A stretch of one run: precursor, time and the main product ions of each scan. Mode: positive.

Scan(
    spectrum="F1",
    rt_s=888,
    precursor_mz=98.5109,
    mzs=[78.001, 79.014, 86.006, 87.003, 88.022, 91.017, 96.008, 97.008],
    intensities=[5, 3, 5, 100, 4, 3, 59, 21]
)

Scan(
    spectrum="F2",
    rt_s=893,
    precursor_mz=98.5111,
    mzs=[77.999, 87.004, 88.004, 90.946, 96.008, 97.010],
    intensities=[8, 100, 2, 4, 85, 2]
)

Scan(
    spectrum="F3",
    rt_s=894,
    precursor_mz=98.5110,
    mzs=[78.001, 87.003, 90.946, 94.073, 96.008, 97.008],
    intensities=[5, 100, 3, 2, 68, 5]
)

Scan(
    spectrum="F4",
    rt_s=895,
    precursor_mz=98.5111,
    mzs=[77.999, 86.006, 87.004, 90.947, 96.008, 97.008],
    intensities=[5, 2, 100, 4, 73, 3]
)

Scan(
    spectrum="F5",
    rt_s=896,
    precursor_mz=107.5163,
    mzs=[84.015, 86.006, 89.943, 93.021, 95.012, 97.006, 99.954, 105.945],
    intensities=[8, 100, 12, 9, 36, 11, 9, 9]
)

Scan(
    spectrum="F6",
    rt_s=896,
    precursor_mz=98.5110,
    mzs=[77.998, 87.003, 87.041, 88.005, 88.025, 95.010, 96.009],
    intensities=[9, 100, 2, 3, 2, 3, 86]
)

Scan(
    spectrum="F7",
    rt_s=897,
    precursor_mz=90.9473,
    mzs=[77.999, 81.937, 85.000, 87.004, 88.003, 88.947, 90.948],
    intensities=[6, 4, 6, 100, 13, 4, 43]
)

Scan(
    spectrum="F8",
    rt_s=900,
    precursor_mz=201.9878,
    mzs=[83.932, 97.965, 105.939, 128.950, 132.938, 132.979, 133.952, 135.944, 136.951, 146.958, 153.957, 158.960, 159.967, 160.951, 176.972, 176.998, 177.952, 177.983, 181.949, 183.177, 185.983, 193.853],
    intensities=[8, 17, 8, 30, 10, 11, 10, 11, 15, 13, 16, 100, 33, 8, 86, 9, 13, 18, 13, 9, 8, 8]
)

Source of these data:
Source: Citrus sinensis
MS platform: maXis 4G
This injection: material: leaf; extract: ethanol (100%)
Title: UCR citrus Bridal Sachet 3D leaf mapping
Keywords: citrus, orange, HLB, greening, leaf
